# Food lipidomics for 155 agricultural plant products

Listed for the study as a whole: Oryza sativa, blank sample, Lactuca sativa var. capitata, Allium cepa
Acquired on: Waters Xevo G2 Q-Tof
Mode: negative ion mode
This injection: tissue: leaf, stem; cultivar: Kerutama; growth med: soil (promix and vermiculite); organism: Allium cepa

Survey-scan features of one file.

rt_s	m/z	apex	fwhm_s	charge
537	322.709	3.5e2	1	-
537	142.881	3.5e2	6	-
537	224.898	2.6e2	2	-
537	669.452	6.4e2	3	-
537	199.804	4.1e2	4	-
538	199.807	6.6e2	2	-
538	110.035	2.4e2	2	-
538	127.051	2.3e2	2	-
538	672.480	4.0e2	2	-
539	693.453	2.6e2	3	-
539	197.811	5.3e2	3	-
539	802.580	2.0e2	1	-
540	187.944	3.6e2	1	-
540	120.057	3.1e2	2	-
540	937.546	2.6e2	3	-
540	758.462	2.2e2	2	-
540	255.820	1.9e2	2	-
540	293.177	3.0e2	1	-
540	695.474	6.4e2	2	-
540	106.041	4.1e2	3	-
540	951.529	2.2e2	1	-
541	144.883	2.6e2	2	-
541	485.291	2.5e2	2	-
541	137.010	2.0e2	4	-
541	870.627	2.8e2	2	-
541	322.714	5.1e2	2	-
541	691.433	2.7e2	2	-
542	320.717	5.1e2	2	-
542	159.974	4.4e2	1	-
542	101.934	3.6e2	3	-
542	102.934	2.3e2	1	-
542	672.466	5.1e2	3	-
542	670.456	2.4e2	5	-
543	199.807	3.2e2	2	-
543	127.049	2.8e2	2	-
543	142.880	3.4e2	1	-
543	231.935	2.5e2	1	-
543	430.634	1.9e2	2	-
543	318.719	2.4e2	2	-
544	693.453	4.1e2	3	-
544	695.461	8.2e2	8	-
544	937.530	3.9e2	5	-
544	261.889	2.0e2	2	-
544	136.052	1.9e2	2	-
544	195.816	3.2e2	3	-
544	124.048	2.9e2	1	-
545	101.934	3.4e2	2	-
545	187.940	2.7e2	3	-
545	106.039	4.1e2	2	-
545	134.034	4.0e2	2	-
545	698.496	2.2e2	4	-
546	669.449	6.6e2	6	-
546	142.884	3.3e2	5	-
546	324.712	2.6e2	2	-
546	952.517	3.5e2	2	-
547	144.881	5.6e2	6	-
547	130.040	2.6e2	2	-
547	322.715	4.1e2	4	-
547	696.471	3.9e2	2	-
547	938.530	2.6e2	2	-
547	672.468	5.7e2	3	-
547	938.549	4.2e2	6	-
547	201.955	2.8e2	2	-
547	123.054	2.0e2	3	-
548	199.809	4.2e2	3	-
548	199.799	3.0e2	2	-
548	691.445	1.9e2	2	-
548	939.535	3.2e2	2	-
548	960.820	3.1e2	2	-
548	673.483	2.0e2	2	-
549	974.799	3.5e2	2	-
549	670.467	3.1e2	2	-
549	996.803	1.9e2	1	-
549	959.822	8.0e2	5	-
549	693.441	5.3e2	4	-
550	921.871	5.1e2	1	-
550	144.880	4.8e2	4	-
550	951.525	1.9e2	4	-
550	697.478	3.5e2	6	-
550	112.998	2.2e2	3	-
550	695.465	7.7e2	2	-
550	195.811	4.7e2	9	-
550	124.051	2.8e2	3	-
550	148.052	2.0e2	4	-
550	116.925	3.4e2	2	-
551	318.724	2.8e2	2	-
551	123.056	2.8e2	4	-
551	245.953	2.0e2	3	-
551	101.935	4.6e2	2	-
551	199.804	2.2e2	2	-
552	106.041	3.6e2	1	-
552	960.803	5.0e2	2	-
552	819.525	2.4e2	2	-
552	921.860	7.4e2	2	1
552	485.282	3.3e2	2	-
552	938.535	5.3e2	2	-
552	696.477	2.6e2	2	-
553	672.472	7.3e2	1	-
553	670.444	2.7e2	2	-
553	694.444	2.1e2	4	-
553	1003.842	2.1e2	3	-
553	922.882	4.0e2	1	-
553	187.942	2.8e2	2	-
553	695.458	5.7e2	3	-
554	142.881	2.6e2	3	-
554	221.842	2.3e2	2	-
554	110.033	2.3e2	1	-
554	976.803	6.1e2	2	-
554	673.454	4.3e2	2	-
554	224.892	3.8e2	3	-
554	693.454	3.7e2	3	-
554	939.543	2.2e2	3	-
555	199.806	2.8e2	2	-
555	951.507	2.3e2	2	-
555	318.716	2.6e2	3	-
555	1448.949	2.0e2	3	-
555	696.467	5.1e2	5	-
555	138.026	4.7e2	1	-
555	694.456	4.3e2	3	-
555	123.056	2.3e2	2	-
555	871.630	2.2e2	2	-
556	136.052	4.8e2	1	-
556	670.447	3.6e2	2	-
556	162.838	1.9e2	2	-
556	144.880	4.8e2	2	-
556	146.965	3.8e2	2	-
556	106.040	2.6e2	3	-
556	124.055	2.2e2	3	-
556	826.562	2.0e2	2	-
557	144.882	4.3e2	4	-
557	187.938	2.0e2	4	-
557	156.898	1.9e2	2	-
557	199.807	2.6e2	2	-
557	153.065	2.3e2	2	-
557	221.842	3.8e2	3	-
558	951.910	3.8e2	3	-
558	693.452	5.9e2	4	-
558	322.713	5.8e2	3	-
558	101.936	3.0e2	5	-
558	106.044	3.2e2	2	-
558	146.882	2.4e2	4	-
559	219.847	5.0e2	6	-
559	187.942	3.1e2	4	-
559	695.476	6.6e2	2	-
559	204.945	4.0e2	2	-
559	159.975	2.1e2	3	-
559	124.051	3.9e2	2	-
559	182.838	2.3e2	4	-
560	320.717	2.8e2	2	-
560	221.844	2.6e2	2	-
560	121.042	2.0e2	2	-
560	199.801	1.9e2	3	-
561	672.462	3.2e2	2	-
561	142.882	5.6e2	2	-
561	134.035	2.0e2	4	-
561	697.473	7.5e2	1	-
561	696.460	3.1e2	3	-
561	127.051	2.4e2	5	-
562	696.475	5.4e2	4	-
562	938.535	2.9e2	4	-
562	670.451	1.9e2	2	-
562	673.464	4.7e2	1	-
562	137.007	3.2e2	1	-
563	106.040	2.6e2	3	-
563	142.885	4.4e2	3	-
563	162.843	3.1e2	2	-
563	199.803	2.7e2	3	-
563	197.809	6.2e2	1	-
563	1447.962	2.2e2	2	-
564	219.851	3.8e2	2	-
564	974.817	2.3e2	1	-
564	134.037	2.0e2	3	-
564	107.024	2.2e2	2	-
565	320.716	3.9e2	4	-
565	669.445	5.8e2	3	-
566	201.959	2.4e2	4	-
566	697.484	5.0e2	2	-
566	322.717	5.0e2	4	-
566	951.517	2.8e2	3	-
566	112.041	2.0e2	2	-
567	870.617	2.0e2	3	-
567	320.721	4.9e2	4	-
567	123.054	3.4e2	3	-
568	221.840	4.9e2	2	-
568	937.544	3.7e2	4	-
568	101.933	3.1e2	2	-
568	144.881	5.9e2	4	-
568	219.844	3.5e2	2	-
568	136.049	1.9e2	3	-
568	137.036	1.9e2	3	-
569	734.465	3.0e2	3	-
569	197.807	4.7e2	3	-
569	199.809	2.7e2	6	-
569	261.892	2.0e2	4	-
570	121.043	3.6e2	2	-
570	130.040	2.0e2	3	-
570	939.530	2.1e2	2	-
571	672.467	7.7e2	4	-
571	199.804	3.0e2	2	-
571	696.473	6.2e2	2	-
